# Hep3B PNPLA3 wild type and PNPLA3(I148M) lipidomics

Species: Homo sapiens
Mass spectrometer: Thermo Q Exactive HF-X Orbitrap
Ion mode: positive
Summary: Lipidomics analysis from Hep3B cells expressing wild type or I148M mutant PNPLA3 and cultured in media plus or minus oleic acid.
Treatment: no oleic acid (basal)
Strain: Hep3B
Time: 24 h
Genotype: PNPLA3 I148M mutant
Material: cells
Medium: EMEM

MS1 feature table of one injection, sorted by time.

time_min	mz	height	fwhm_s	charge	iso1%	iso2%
18.19	706.6136	6.1e5	6	-	-	-
18.19	854.6990	5.9e5	29	1	61	-
18.19	880.6765	5.7e5	6	1	62	-
18.19	674.6455	5.2e5	6	1	47	-
18.19	733.6238	5.0e5	9	-	-	-
18.20	1388.9596	4.6e6	10	1	85	37
18.20	1371.9323	8.2e5	10	1	91	43
18.20	1393.9130	6.0e5	10	1	112	47
18.22	1438.9748	1.0e6	12	1	87	-
18.23	1276.3534	7.4e5	4	1	107	-
18.25	838.6916	1.3e6	8	1	60	-
18.25	864.7637	9.7e5	7	1	74	-
18.26	788.6754	1.4e6	10	1	65	-
18.28	762.6599	9.8e5	7	1	49	-
18.28	838.7486	7.6e5	6	1	70	-
18.28	681.5939	5.5e5	13	1	38	-
18.29	914.7811	6.2e5	8	-	-	-
18.31	939.7823	5.1e5	6	1	81	-
18.32	664.6607	3.3e6	5	-	-	-
18.32	646.6496	2.4e6	5	1	48	19
18.32	1397.9480	1.7e6	8	1	95	48
18.32	1419.9267	1.1e6	10	1	93	53
18.32	845.7238	5.9e5	5	-	-	-
18.32	912.7638	5.0e5	6	1	89	-
18.34	1464.9901	1.8e6	10	1	99	-
18.36	743.6149	2.8e6	9	1	49	12
18.36	696.6501	1.6e6	6	1	55	17
18.36	759.5912	9.1e5	9	-	-	-
18.36	467.4092	6.2e5	7	1	37	-
18.36	423.3828	5.6e5	6	-	-	-
18.37	712.6445	4.6e6	7	1	60	18
18.37	652.6597	1.9e6	5	1	43	-
18.37	717.6042	1.3e6	9	1	53	19
18.37	722.6654	1.3e6	6	1	60	-
18.37	493.4248	8.2e5	6	1	34	-
18.37	727.6187	6.3e5	6	1	49	-
18.37	495.4407	5.3e5	6	-	-	-
18.39	820.7030	5.3e5	21	-	-	-
18.40	866.7786	1.5e6	6	1	63	32
18.40	890.7230	1.0e6	6	1	69	-
18.40	871.7357	9.5e5	5	-	-	-
18.40	876.8017	8.1e5	4	1	75	-
18.40	893.7930	6.4e5	7	1	63	-
18.40	850.7857	6.0e5	6	-	-	-
18.40	902.8174	5.9e5	5	-	-	-
18.40	826.6932	4.8e5	5	-	-	-
18.40	1376.9590	4.7e5	9	1	81	42
18.42	940.7384	3.6e6	5	1	64	-
18.42	945.6949	7.5e5	4	1	68	-
18.42	890.7783	5.6e5	33	-	-	-
18.43	1423.9628	1.8e6	8	1	103	44
18.43	1445.9420	1.2e6	10	1	84	55
18.43	687.5710	1.1e6	7	1	50	-
18.43	916.7385	1.0e6	8	1	71	27
18.43	840.7638	8.5e5	5	1	67	-
18.43	1032.8199	8.4e5	10	1	67	30
18.43	864.7083	8.1e5	8	-	-	-
18.43	551.5032	5.2e5	6	1	49	-
18.43	662.6817	5.2e5	4	-	-	-
18.44	369.3513	2.4e6	10	1	33	-
18.44	966.7541	1.7e6	7	1	87	39
18.44	898.7241	1.2e6	19	1	56	18
18.44	605.5498	4.6e5	11	-	-	-
18.46	1491.0056	1.4e6	16	1	103	-
18.46	1058.8355	1.2e6	7	1	79	28
18.49	1402.9751	1.7e6	9	1	76	44
18.50	840.7073	6.3e6	8	1	62	23
18.50	845.6614	1.2e6	9	-	-	-
18.50	670.6332	6.1e5	11	1	43	-
18.52	814.6914	6.7e6	5	-	-	-
18.52	887.6890	1.9e6	5	1	61	23
18.52	903.6619	1.5e6	5	1	75	33
18.52	819.6467	1.4e6	5	1	43	-
18.52	1449.9781	1.2e6	8	1	103	49
18.52	865.7093	1.0e6	9	-	-	-
18.52	909.7428	9.7e5	5	1	72	-
18.52	869.7223	6.4e5	10	-	-	-
18.52	835.6209	5.2e5	6	1	63	-
18.52	518.4932	4.8e5	5	-	-	-
18.53	804.6826	1.9e6	23	-	-	-
18.53	830.6971	1.1e6	28	-	-	-
18.53	1471.9572	7.5e5	9	1	94	64
18.53	776.7476	6.6e5	6	1	59	-
18.53	914.7802	5.6e5	7	1	75	-
18.53	907.7287	4.9e5	11	1	69	-
18.55	383.3305	1.1e6	6	-	-	-
18.55	1350.3711	7.4e5	4	1	97	-
18.56	1428.9902	2.5e6	10	1	95	42
18.56	888.7638	5.2e5	6	1	79	-
18.56	367.3357	5.0e5	13	-	-	-
18.58	1364.9595	1.1e6	12	1	88	38
18.58	805.6862	8.6e5	21	-	-	-
18.58	747.6652	8.2e5	149	-	-	-
18.58	523.4721	4.8e5	5	-	-	-
18.59	769.6312	3.1e6	10	1	50	17
18.59	658.6473	1.2e6	5	1	46	-
18.59	744.6174	9.9e5	6	1	25	-
18.59	785.6067	9.1e5	19	-	-	-
18.59	549.4874	7.6e5	8	1	43	-
18.59	680.7029	7.5e5	4	-	-	-
18.61	840.7630	5.0e5	6	-	-	-
18.62	1395.9277	6.3e5	11	1	92	-
18.65	916.7390	3.6e6	5	1	64	-
18.65	872.7106	3.0e6	25	-	-	-
18.65	1373.9479	1.1e6	11	1	78	-
18.65	921.6944	8.0e5	5	-	-	-
18.65	802.6942	6.4e5	10	1	54	-
18.65	874.7160	5.7e5	24	-	-	-
18.67	678.6757	4.5e6	8	1	53	13
18.67	660.6650	3.7e6	8	1	41	14
18.67	700.6584	1.9e6	8	-	-	-
18.67	947.7100	8.2e5	6	1	76	-
18.67	1517.0212	8.1e5	9	1	87	-
18.67	722.7130	8.0e5	6	1	43	-
18.68	890.7229	6.5e5	7	1	71	-
18.70	942.7549	3.7e6	7	1	86	32
18.70	846.6960	2.9e6	14	1	49	18
18.70	873.7145	1.5e6	35	-	-	-
18.70	864.7642	6.6e5	9	-	-	-
18.71	1399.9637	4.2e6	8	1	83	40
18.71	369.3513	3.6e6	10	1	30	-
18.71	795.6469	2.2e6	19	1	66	-
18.71	1421.9414	1.9e6	9	1	83	-
18.71	1455.0060	1.5e6	9	1	88	44
18.71	969.7713	1.4e6	8	-	-	-
18.71	968.8236	1.1e6	20	-	-	-
18.71	295.2265	8.0e5	10	-	-	-
18.71	547.4717	7.1e5	16	-	-	-
18.73	752.6759	5.0e6	9	1	52	-
18.73	757.6306	1.2e6	8	1	52	-
18.73	941.8037	9.7e5	16	-	-	-
18.73	575.5030	9.0e5	14	-	-	-
18.73	811.6218	6.6e5	16	1	81	-
18.73	685.5544	6.4e5	7	1	49	-
18.74	871.6780	5.9e6	8	1	47	11
18.74	887.6517	2.1e6	7	1	64	26
18.74	726.6598	2.0e6	6	1	62	19
18.74	663.5706	1.3e6	6	1	49	-
18.74	783.6459	9.8e5	19	-	-	-
18.74	731.6150	7.7e5	7	1	32	-
18.74	521.4560	6.9e5	9	-	-	-
18.74	277.2160	6.0e5	7	-	-	-
18.74	922.7238	5.2e5	16	-	-	-
18.75	845.6624	5.7e6	5	1	46	17
18.75	861.6364	2.0e6	5	1	57	30
18.75	896.7347	9.8e5	5	-	-	-
18.77	778.6914	4.7e6	19	1	61	-
18.77	754.6820	9.4e5	8	-	-	-
18.77	913.6678	8.9e5	11	1	65	-
18.77	495.4403	6.1e5	7	1	44	-
18.77	1519.0351	4.9e5	27	1	100	-
18.78	383.3305	5.8e6	6	1	29	-
18.78	897.6937	2.7e6	11	1	55	-
18.78	967.8193	1.6e6	19	-	-	-
18.78	573.4872	1.2e6	13	1	43	-
18.78	602.5220	6.2e5	19	-	-	-
18.78	1481.0200	4.8e5	18	1	64	-
18.78	914.7800	4.6e5	7	1	45	-
18.80	1425.9787	5.4e6	10	1	81	41
18.80	1493.0213	3.2e6	12	1	95	-
18.80	776.7485	6.7e5	9	-	-	-
18.80	1476.9956	5.1e5	14	-	-	-
18.80	916.7929	4.7e5	26	1	72	-
18.80	764.7470	4.6e5	4	-	-	-
18.81	1447.9555	2.2e6	11	1	94	56
18.83	894.8085	1.0e6	7	1	77	36
18.83	790.7615	6.5e5	5	1	66	-
18.83	1424.3902	5.4e5	4	1	137	-
18.83	211.1328	5.1e5	106	-	-	-
18.83	899.7696	5.0e5	4	1	62	-
18.84	601.5187	1.2e6	16	-	-	-
18.84	868.7935	1.1e6	5	1	55	-
18.84	892.7919	1.1e6	6	1	68	-
18.84	858.6919	6.8e5	7	-	-	-
18.87	968.7698	4.3e6	5	-	-	-
18.87	854.7235	1.9e6	11	-	-	-
18.87	828.7084	1.2e6	6	-	-	-
18.87	866.7789	1.1e6	5	1	65	-
18.87	923.7103	1.1e6	11	1	72	-
18.87	973.7260	6.9e5	6	1	85	-
18.89	969.7708	4.6e6	5	1	51	-
18.89	1404.9898	1.8e6	11	1	76	45
18.89	995.7850	8.5e5	7	1	73	-
18.89	994.7848	6.4e5	10	-	-	-
18.90	947.7101	2.5e6	5	1	66	-
18.90	1451.9946	2.5e6	9	1	104	47
18.90	963.6837	9.3e5	5	1	63	-
18.92	804.7107	3.0e6	26	1	63	-
18.92	1473.9723	1.6e6	10	1	85	53
18.92	855.7263	1.2e6	11	-	-	-
18.92	599.5034	6.7e5	16	1	41	-
18.93	809.6624	7.0e5	14	1	46	-
18.93	784.6492	5.5e5	6	-	-	-
18.95	1431.0056	3.7e6	11	1	84	48
18.98	847.6766	4.2e6	7	1	60	20
18.98	894.8083	7.4e5	5	-	-	-
18.98	1413.9782	5.6e5	9	-	-	-
18.98	899.7636	5.1e5	6	1	60	-
18.98	908.7311	4.9e5	12	-	-	-
18.98	941.8844	4.8e5	4	-	-	-
18.99	821.6625	4.6e6	4	1	59	-
18.99	837.6371	1.4e6	5	1	69	-
18.99	863.6508	1.2e6	7	1	55	-
18.99	889.6677	1.1e6	5	1	49	41
18.99	896.7107	9.4e5	5	-	-	-
18.99	942.8072	7.2e5	25	1	62	-
18.99	956.7681	6.4e5	11	-	-	-
18.99	800.6869	5.4e5	31	-	-	-
18.99	898.7558	5.3e5	6	-	-	-
18.99	924.7665	5.0e5	7	-	-	-
19.00	873.6922	3.1e6	7	1	64	22
19.00	795.6473	1.3e6	5	1	44	-
19.00	868.7880	7.5e5	4	1	56	-
19.02	790.6918	6.5e6	6	1	54	-
19.02	1495.0360	3.7e6	11	1	97	43
19.03	880.7145	4.9e6	7	1	62	24
19.03	1457.0208	3.4e6	11	1	80	39
19.03	367.3354	8.6e5	5	-	-	-
19.03	1367.9764	7.0e5	12	-	-	-
19.03	1478.0075	6.4e5	6	1	80	-
19.03	709.6226	5.6e5	7	-	-	-
19.03	1439.9969	5.0e5	6	-	-	-
19.05	813.6366	4.4e6	13	1	61	25
19.05	297.2420	6.6e5	9	-	-	-
19.06	822.7158	4.7e6	8	-	-	-
19.06	848.7327	3.9e6	11	1	51	17
19.06	808.7390	1.6e6	8	1	60	-
19.06	772.9328	8.0e5	7	-	-	-
19.06	760.5254	7.6e5	7	-	-	-
19.06	904.8303	6.9e5	18	-	-	-
19.06	1574.3430	6.3e5	10	-	-	-
19.06	786.2256	6.2e5	11	-	-	-
19.06	1537.2799	5.4e5	4	-	-	-
19.06	230.1237	5.0e5	303	-	-	-
19.06	775.6795	4.9e5	10	-	-	-
19.08	787.6213	6.0e6	8	1	57	20
19.08	1515.3497	3.3e6	5	1	93	39
19.08	761.6068	2.2e6	5	1	59	25
19.08	1541.3654	2.2e6	6	1	119	78
19.08	1520.3059	1.9e6	6	1	94	57
19.08	796.7024	1.7e6	6	1	77	26
19.08	1546.3185	1.7e6	7	1	109	72
19.08	540.4469	1.2e6	392	-	-	-
19.08	682.6146	1.1e6	6	-	-	-
19.08	1572.3350	1.0e6	6	-	-	-
19.08	1494.2895	9.8e5	4	1	107	-
19.08	370.3545	8.9e5	11	-	-	-
19.08	1366.9748	8.4e5	11	-	-	-
19.08	687.5685	5.8e5	4	-	-	-
19.08	1562.2950	5.8e5	4	1	76	-
19.08	703.5395	5.2e5	25	-	-	-
19.09	549.4874	6.5e6	8	1	35	-
19.09	880.7343	6.2e6	4	1	62	22
19.09	745.6261	6.2e6	5	1	56	17
19.09	493.4247	5.3e6	7	1	38	-
19.09	547.4716	4.6e6	11	1	50	-
19.09	854.7220	4.6e6	5	1	56	-
19.09	523.4721	4.0e6	6	1	38	-
19.09	467.4090	3.8e6	7	1	36	-
19.09	1489.3340	1.7e6	4	1	102	56
19.09	1567.3814	1.2e6	7	1	113	83
19.09	394.3525	7.1e5	173	-	-	-
19.09	783.7255	6.1e5	5	-	-	-
19.09	339.2891	5.6e5	8	-	-	-
19.09	383.3306	5.6e5	6	-	-	-
19.09	601.4717	5.2e5	20	-	-	-
19.09	629.5019	4.9e5	7	-	-	-
19.09	279.2316	4.9e5	18	-	-	-
19.11	994.7848	5.4e6	4	1	94	51
19.11	520.5084	4.4e6	4	1	34	-
19.11	1392.9896	3.3e6	11	1	87	43
19.11	823.7210	2.3e6	8	1	35	-
19.11	576.5061	1.2e6	18	-	-	-
19.11	1423.9601	1.1e6	11	1	83	-
19.11	802.7645	1.0e6	9	-	-	-
19.11	776.7487	9.9e5	4	-	-	-
19.11	792.6208	9.1e5	16	-	-	-
19.11	724.6809	8.5e5	4	-	-	-
19.11	878.8160	6.6e5	8	1	70	-
19.11	1500.4106	6.4e5	4	-	-	-
19.11	1375.9646	5.7e5	13	1	102	-
19.11	725.6543	4.8e5	24	-	-	-
19.12	906.7543	3.7e6	10	1	63	28
19.12	973.7257	2.1e6	5	1	66	31
19.12	778.7627	1.7e6	4	1	59	-
19.12	1573.3394	9.8e5	8	-	-	-
19.12	989.7002	9.2e5	4	1	94	-
19.12	384.3254	8.9e5	45	-	-	-
19.12	282.2789	8.7e5	221	-	-	-
19.12	520.4438	6.3e5	15	-	-	-
19.12	1012.8384	6.1e5	4	-	-	-
19.14	804.7774	2.3e6	6	1	45	16
19.14	1401.9788	2.0e6	13	1	93	51
19.14	764.7494	7.5e5	4	-	-	-
19.14	1593.3953	5.8e5	16	1	111	96
19.14	664.6422	4.8e5	14	-	-	-
19.15	1449.9711	2.8e6	8	1	77	-
19.15	874.7492	1.3e6	12	1	75	-
19.15	1483.0367	6.8e5	5	1	95	-
19.15	866.7804	4.6e5	7	-	-	-
19.17	823.6781	6.8e6	21	1	57	-
19.17	1427.9942	5.0e6	11	1	84	46
19.17	892.7385	3.0e6	6	1	62	-
19.17	839.6521	2.4e6	13	1	53	-
19.17	518.4927	1.5e6	4	1	42	-
19.17	950.7823	6.2e5	5	-	-	-
19.17	950.7271	4.7e5	4	-	-	-
19.18	703.6545	7.5e5	91	-	-	-
19.18	951.7840	6.6e5	4	-	-	-
19.20	900.7133	1.9e6	7	-	-	-
19.20	519.4402	1.7e6	13	-	-	-
19.20	573.4873	1.4e6	10	-	-	-
19.20	932.7698	1.2e6	13	1	74	33
19.20	865.6616	1.0e6	4	-	-	-
19.20	1001.9040	5.9e5	52	-	-	-
19.20	597.4871	5.3e5	4	-	-	-
19.20	1643.4120	4.9e5	4	1	96	-
19.20	403.2323	4.9e5	10	-	-	-
19.20	285.2421	4.7e5	23	-	-	-
19.21	847.6772	6.0e6	5	1	60	-
19.21	889.6674	2.7e6	6	1	61	-
19.21	863.6506	2.0e6	4	1	50	-
19.21	924.7654	1.5e6	7	1	66	-
19.21	898.7511	1.2e6	4	-	-	-
19.21	338.3414	9.2e5	125	-	-	-
19.21	883.7521	8.7e5	10	-	-	-
19.21	290.2688	7.5e5	270	-	-	-
19.21	910.7852	6.6e5	4	-	-	-
19.21	204.0977	5.8e5	51	-	-	-
19.21	205.0746	5.1e5	92	-	-	-
19.23	601.5183	2.1e6	15	1	55	27
19.27	1454.0093	3.8e6	11	1	85	55
19.27	577.5186	2.7e6	5	-	-	-
19.27	755.6946	2.2e6	5	-	-	-
19.27	1475.9869	1.8e6	11	1	96	47
19.27	724.6804	8.7e5	7	-	-	-
19.27	698.6647	6.5e5	4	-	-	-
19.29	936.7430	3.2e6	5	1	70	27
19.29	901.6467	3.2e6	6	1	64	25
19.29	781.6134	1.7e6	5	1	46	-
19.29	713.5502	1.5e6	5	1	38	-
19.29	535.3780	1.5e6	5	1	34	-
19.29	467.3153	1.5e6	5	1	33	-
19.29	1250.1357	1.5e6	6	1	78	-
19.29	603.4402	1.5e6	5	1	43	-
19.29	1655.3926	1.2e6	4	1	77	-
19.29	671.5030	1.1e6	5	-	-	-
19.29	645.4888	8.9e5	7	-	-	-
19.29	509.3623	8.8e5	5	-	-	-
19.29	577.4250	8.3e5	5	-	-	-
19.29	523.3779	8.3e5	5	-	-	-
19.29	659.5083	7.8e5	8	-	-	-
19.29	441.2990	7.7e5	6	-	-	-
19.29	739.5711	7.4e5	15	1	69	-
19.29	585.4767	6.8e5	8	-	-	-
19.29	1407.0039	6.7e5	15	-	-	-
19.29	455.3152	5.8e5	5	-	-	-
19.29	796.7214	5.7e5	10	-	-	-
19.29	613.5701	5.7e5	4	-	-	-
19.29	313.2734	5.3e5	16	-	-	-
19.30	830.7239	3.0e6	6	1	62	-
19.30	1267.1581	1.0e6	4	1	91	-
19.30	399.2523	9.8e5	5	-	-	-
19.30	959.7878	6.8e5	18	-	-	-
19.30	546.2849	6.2e5	58	-	-	-
19.30	1231.1707	5.1e5	5	-	-	-
19.30	664.6959	4.6e5	6	-	-	-
19.32	551.5030	2.3e6	6	1	33	-
19.32	986.8849	7.3e5	14	-	-	-
19.33	996.8008	6.0e6	7	1	93	49
19.33	949.7257	4.0e6	4	1	66	24
19.33	857.7420	3.9e6	11	-	-	-
19.33	966.7022	1.4e6	4	-	-	-
19.33	965.6989	1.4e6	4	-	-	-
19.33	991.7136	9.0e5	5	-	-	-
19.33	1573.4329	8.1e5	4	-	-	-
19.33	639.5819	7.8e5	62	-	-	-
19.33	1000.7971	6.8e5	4	-	-	-
19.33	1408.0082	6.7e5	13	-	-	-
19.33	974.8020	6.2e5	5	-	-	-
19.34	1433.0207	2.4e6	12	1	81	35
19.34	975.7406	1.8e6	7	1	72	24
19.34	1023.8181	9.6e5	6	-	-	-
19.34	958.7856	9.0e5	8	-	-	-
19.34	599.5027	8.1e5	8	-	-	-
19.36	746.6577	2.9e6	36	1	34	-
19.36	1497.0509	2.5e6	10	1	77	37
19.36	900.7636	1.2e6	9	-	-	-
19.36	1022.8178	7.4e5	4	-	-	-
19.36	1442.0071	6.1e5	10	-	-	-
19.36	1565.4110	5.5e5	4	-	-	-
19.36	1239.1302	4.8e5	4	-	-	-
19.37	856.7386	5.8e6	11	-	-	-
19.37	811.6778	4.5e6	15	1	51	31
19.37	535.4715	2.7e6	6	1	38	-
19.37	827.6513	1.7e6	11	-	-	-
19.37	862.7487	1.3e6	13	1	57	-
19.37	561.4873	1.3e6	6	1	48	-
19.37	977.8012	1.1e6	14	-	-	-
19.37	438.3787	9.8e5	250	-	-	-
